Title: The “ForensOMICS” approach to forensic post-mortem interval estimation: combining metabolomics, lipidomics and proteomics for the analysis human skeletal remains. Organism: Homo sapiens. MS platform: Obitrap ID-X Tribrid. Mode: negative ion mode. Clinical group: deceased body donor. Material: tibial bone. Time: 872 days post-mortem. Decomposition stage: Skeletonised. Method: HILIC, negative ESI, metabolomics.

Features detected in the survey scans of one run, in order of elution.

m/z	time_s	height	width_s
490.287	95	1.0e5	8
364.966	95	1.0e5	5
537.114	95	5.6e4	6
668.361	95	5.2e4	8
529.224	95	4.6e4	6
726.385	95	2.7e5	8
473.198	95	2.1e5	6
684.337	95	2.0e5	8
613.319	95	1.1e5	4
579.161	95	1.0e5	8
487.306	95	1.0e5	8
925.442	95	9.0e4	6
473.290	95	5.5e4	7
595.275	95	4.7e4	7
612.298	96	2.2e5	8
711.218	96	1.2e5	5
449.292	96	5.6e4	4
556.251	96	5.2e4	2
539.137	96	4.9e4	2
710.313	97	7.0e4	4
421.297	97	1.6e5	5
455.188	97	1.6e5	5
437.177	97	1.5e5	4
604.222	97	1.3e5	2
645.246	97	9.2e4	4
455.100	97	6.9e4	3
535.383	97	5.8e4	3
665.212	97	5.6e4	3
617.152	97	5.6e4	4
370.993	97	5.5e4	3
873.269	97	5.4e4	5
498.943	97	4.7e4	2
695.242	98	2.9e5	2
548.018	98	1.2e5	4
593.256	98	1.2e5	3
526.206	98	9.7e4	4
553.223	98	8.3e4	2
389.196	98	7.9e4	5
539.207	98	7.4e4	2
766.374	98	7.4e4	3
363.180	98	6.9e4	6
583.229	98	6.0e4	4
355.175	98	5.2e4	9
745.239	98	3.1e5	3
377.198	98	2.7e5	6
385.221	98	2.1e5	5
536.234	98	1.9e5	8
411.237	98	1.9e5	6
365.195	98	1.6e5	6
399.200	98	1.4e5	5
598.015	98	1.4e5	3
490.228	98	1.3e5	4
357.190	98	1.1e5	11
381.190	98	1.1e5	9
441.158	98	1.0e5	2
407.206	98	1.0e5	7
485.235	98	9.1e4	5
420.990	98	8.4e4	4
529.336	98	7.3e4	4
555.238	98	7.2e4	2
557.255	98	7.1e4	4
479.225	98	6.9e4	4
571.345	98	6.3e4	4
401.216	98	5.8e4	9
370.222	99	2.2e5	4
465.207	99	2.1e5	4
387.113	99	2.0e5	5
386.253	99	1.7e5	4
409.221	99	1.7e5	4
497.310	99	1.6e5	5
423.199	99	1.6e5	2
537.341	99	1.6e5	13
421.183	99	1.6e5	4
467.224	99	1.5e5	5
691.192	99	1.5e5	2
509.235	99	1.3e5	4
383.206	99	1.2e5	6
517.336	99	1.2e5	4
481.203	99	1.1e5	2
485.310	99	1.1e5	8
373.221	99	1.0e5	8
483.220	99	1.0e5	3
643.211	99	9.6e4	2
455.336	99	8.3e4	3
371.206	99	8.1e4	6
584.267	99	7.6e4	2
531.315	99	7.2e4	5
490.280	99	7.0e4	4
527.320	99	6.5e4	4
507.219	99	6.1e4	5
671.435	100	3.3e5	5
444.971	100	2.9e5	5
391.212	100	2.6e5	5
651.409	100	2.4e5	5
519.331	100	2.0e5	5
513.341	100	1.7e5	5
457.315	100	1.6e5	4
602.440	100	1.5e5	4
427.231	100	1.5e5	4
469.240	100	1.5e5	6
525.341	100	1.4e5	6
354.191	100	1.3e5	4
487.326	100	1.3e5	5
759.199	100	1.2e5	2
531.352	100	1.2e5	4
373.171	100	1.0e5	11
668.437	100	9.4e4	5
535.326	100	8.7e4	4
476.300	100	7.3e4	6
429.247	100	7.1e4	5
493.241	100	7.0e4	4
502.345	100	6.1e4	3
495.292	100	4.9e4	4
683.470	100	3.0e5	5
665.460	100	2.8e5	11
623.414	100	2.6e5	4
679.439	100	2.6e5	5
656.472	100	2.4e5	4
361.222	100	2.3e5	4
695.434	100	2.1e5	2
425.215	100	2.1e5	5
471.331	100	2.1e5	6
539.357	100	2.0e5	6
384.238	100	1.9e5	5
741.189	100	1.9e5	3
677.478	100	1.9e5	3
498.343	100	1.8e5	8
697.450	100	1.8e5	5
689.460	100	1.8e5	4
413.252	100	1.7e5	6
368.243	100	1.7e5	6
633.398	100	1.7e5	5
652.442	100	1.7e5	4
527.357	100	1.6e5	5
384.274	100	1.6e5	7
677.424	100	1.6e5	4
555.351	100	1.4e5	5
412.269	100	1.4e5	4
447.257	100	1.4e5	12
721.162	100	1.4e5	4
387.237	100	1.4e5	7
707.471	100	1.3e5	5
356.206	100	1.3e5	7
654.457	100	1.3e5	4
557.367	100	1.3e5	6
359.189	100	1.3e5	7
511.326	100	1.3e5	5
452.336	100	1.2e5	3
493.315	100	1.2e5	10
615.444	100	1.2e5	4
541.373	100	1.2e5	8
700.468	100	1.1e5	4
414.248	100	1.1e5	4
632.415	100	1.0e5	6
721.451	100	1.0e5	4
380.251	100	1.0e5	8
453.284	100	9.9e4	5
793.201	100	9.7e4	3
413.215	100	9.6e4	9
693.418	100	9.5e4	4
583.382	100	9.5e4	6
625.428	100	9.5e4	4
464.300	100	9.3e4	4
408.222	100	9.1e4	4
440.213	100	9.1e4	8
687.501	100	8.1e4	4
723.465	100	8.1e4	4
559.382	100	8.1e4	4
723.178	100	7.0e4	2
523.325	100	7.0e4	8
739.173	100	6.7e4	2
495.312	100	6.4e4	5
510.378	100	6.4e4	4
440.263	100	6.1e4	4
681.455	101	3.4e5	5
663.445	101	3.2e5	5
373.258	101	2.5e5	5
495.331	101	2.2e5	13
521.346	101	2.2e5	10
617.404	101	2.1e5	6
474.284	101	1.9e5	5
394.243	101	1.7e5	4
455.299	101	1.6e5	4
401.253	101	1.5e5	5
467.300	101	1.5e5	6
366.227	101	1.5e5	6
667.476	101	1.5e5	18
634.430	101	1.5e5	11
703.441	101	1.5e5	5
669.419	101	1.4e5	4
410.253	101	1.4e5	8
354.226	101	1.3e5	4
613.429	101	1.3e5	6
392.242	101	1.3e5	5
479.299	101	1.3e5	12
611.414	101	1.1e5	6
364.211	101	1.0e5	2
363.192	101	9.5e4	4
511.251	101	9.2e4	8
507.331	101	9.2e4	5
363.142	101	8.7e4	4
356.279	101	8.7e4	4
391.160	101	8.4e4	4
355.161	101	8.1e4	5
616.419	101	7.9e4	8
538.373	101	7.8e4	5
456.294	101	7.8e4	5
614.403	101	7.6e4	6
471.295	101	6.5e4	8
648.411	101	6.5e4	5
351.216	101	6.4e4	6
414.197	101	6.3e4	4
390.227	101	5.6e4	5
426.284	101	3.4e5	5
359.279	101	2.7e5	5
661.429	101	2.3e5	9
666.461	101	2.2e5	5
424.269	101	1.7e5	6
366.263	101	1.4e5	7
685.485	101	1.2e5	5
670.493	101	1.1e5	9
367.225	101	9.9e4	5
424.965	101	9.5e4	4
406.207	101	9.0e4	5
489.214	101	8.3e4	5
458.256	101	8.2e4	7
415.269	101	8.1e4	5
431.264	101	7.7e4	7
388.196	101	7.3e4	4
436.268	101	6.9e4	4
442.279	101	6.6e4	6
538.347	101	6.4e4	5
594.403	101	6.2e4	4
555.276	101	6.1e4	7
364.247	101	6.1e4	4
525.266	101	6.1e4	5
645.491	102	2.7e5	4
469.315	102	2.6e5	7
357.227	102	2.6e5	8
385.258	102	2.5e5	5
396.274	102	2.3e5	8
380.975	102	2.2e5	5
501.341	102	2.2e5	8
408.274	102	1.8e5	13
636.446	102	1.7e5	13
370.185	102	1.7e5	2
402.230	102	1.6e5	4
352.219	102	1.5e5	5
494.969	102	1.3e5	3
650.425	102	1.3e5	5
543.388	102	1.3e5	5
390.212	102	1.2e5	5
427.268	102	1.1e5	8
522.983	102	1.0e5	5
414.284	102	1.0e5	7
428.300	102	1.0e5	9
352.248	102	9.8e4	10
539.282	102	9.8e4	5
807.217	102	9.7e4	2
429.283	102	9.3e4	8
444.276	102	9.1e4	7
400.215	102	9.1e4	4
474.230	102	8.9e4	6
406.259	102	8.8e4	6
691.477	102	8.6e4	3
506.987	102	8.5e4	3
607.421	102	8.0e4	6
608.419	102	7.3e4	4
372.201	102	6.0e4	3
476.977	103	3.4e5	5
649.447	103	2.7e5	4
410.289	103	2.6e5	13
534.983	103	2.3e5	4
375.165	103	2.1e5	6
399.235	103	1.8e5	11
397.275	103	1.8e5	4
509.346	103	1.7e5	14
404.245	103	1.7e5	5
371.224	103	1.7e5	5
353.213	103	1.6e5	4
651.462	103	1.5e5	3
458.290	103	1.3e5	12
570.373	103	1.2e5	6
486.350	103	1.1e5	8
382.257	103	1.0e5	10
392.975	103	9.4e4	4
605.403	103	7.1e4	3
448.267	103	6.4e4	6
497.347	103	2.0e5	12
399.290	103	1.2e5	4
497.272	103	9.7e4	9
540.360	103	8.5e4	8
401.235	103	7.8e4	5
665.066	103	7.6e4	4
354.233	104	2.9e5	6
354.263	104	2.6e5	12
562.955	104	1.6e5	5
443.299	104	1.2e5	9
438.284	104	1.0e5	9
535.019	104	1.0e5	5
554.379	104	9.6e4	10
512.362	104	8.7e4	8
454.316	104	8.6e4	9
432.273	104	8.6e4	6
496.329	104	8.5e4	8
403.248	104	8.3e4	2
416.278	104	6.8e4	4
454.228	104	6.4e4	3
485.346	104	3.4e5	11
567.388	104	1.2e5	7
426.234	104	1.1e5	6
388.171	104	1.0e5	5
424.218	104	9.9e4	8
369.177	104	9.1e4	4
357.176	104	8.8e4	8
447.273	104	8.7e4	7
425.251	104	8.5e4	8
416.213	104	7.7e4	6
383.192	104	7.0e4	4
475.288	104	5.7e4	5
377.181	104	5.6e4	4
421.278	105	2.0e5	8
452.300	105	1.6e5	5
368.279	105	1.5e5	11
398.223	105	9.0e4	7
351.252	105	8.6e4	4
633.453	105	8.2e4	5
458.236	105	8.0e4	4
376.247	105	7.8e4	7
370.208	105	7.1e4	4
880.454	105	6.7e4	3
511.286	105	6.1e4	4
709.448	105	2.6e5	7
669.492	105	2.3e5	12
584.350	105	1.2e5	5
422.290	105	1.1e5	9
437.289	105	9.8e4	10
410.203	105	9.1e4	7
364.256	105	8.9e4	5
407.278	105	8.8e4	4
411.199	105	7.3e4	7
398.239	105	6.8e4	4
470.259	105	6.6e4	5
413.289	106	3.0e5	10
643.418	106	2.8e5	6
523.362	106	2.1e5	11
394.294	106	2.1e5	11
656.883	106	1.4e5	3
412.218	106	1.2e5	9
610.358	106	1.1e5	11
459.258	106	9.4e4	6
436.305	106	9.2e4	7
396.223	106	5.6e4	6
444.310	107	2.4e5	7
405.263	107	2.4e5	9
455.261	107	2.1e5	5
719.146	107	1.9e5	4
375.256	107	1.5e5	9
393.188	107	1.4e5	5
488.302	107	1.3e5	7
378.263	107	1.2e5	5
411.273	107	1.2e5	15
513.168	107	1.1e5	6
649.379	107	1.0e5	7
434.290	107	8.7e4	7
581.330	107	6.8e4	5
519.214	107	6.6e4	3
391.197	107	6.3e4	3
408.310	107	2.7e5	11
588.895	107	2.6e5	5
424.305	107	2.6e5	12
395.203	107	2.5e5	10
392.279	107	1.9e5	13
541.160	107	1.8e5	3
593.403	107	1.7e5	7
557.155	107	1.5e5	6
406.189	107	1.3e5	6
381.280	107	1.2e5	5
536.882	107	1.1e5	6
549.341	107	9.9e4	8
489.168	108	2.9e5	6
583.346	108	2.8e5	7
651.158	108	2.2e5	6
445.180	108	1.8e5	6
451.227	108	1.8e5	5
439.266	108	1.7e5	9
478.316	108	1.6e5	12
411.214	108	1.6e5	7
536.367	108	1.4e5	8
710.452	108	1.1e5	4
599.341	108	1.1e5	9
493.354	108	1.1e5	22
365.139	108	1.0e5	4
369.213	108	9.6e4	5
448.305	108	8.9e4	6
609.147	108	8.7e4	3
396.310	108	3.4e5	10
713.420	108	3.3e5	7
552.361	108	3.2e5	7
513.017	108	2.9e5	6
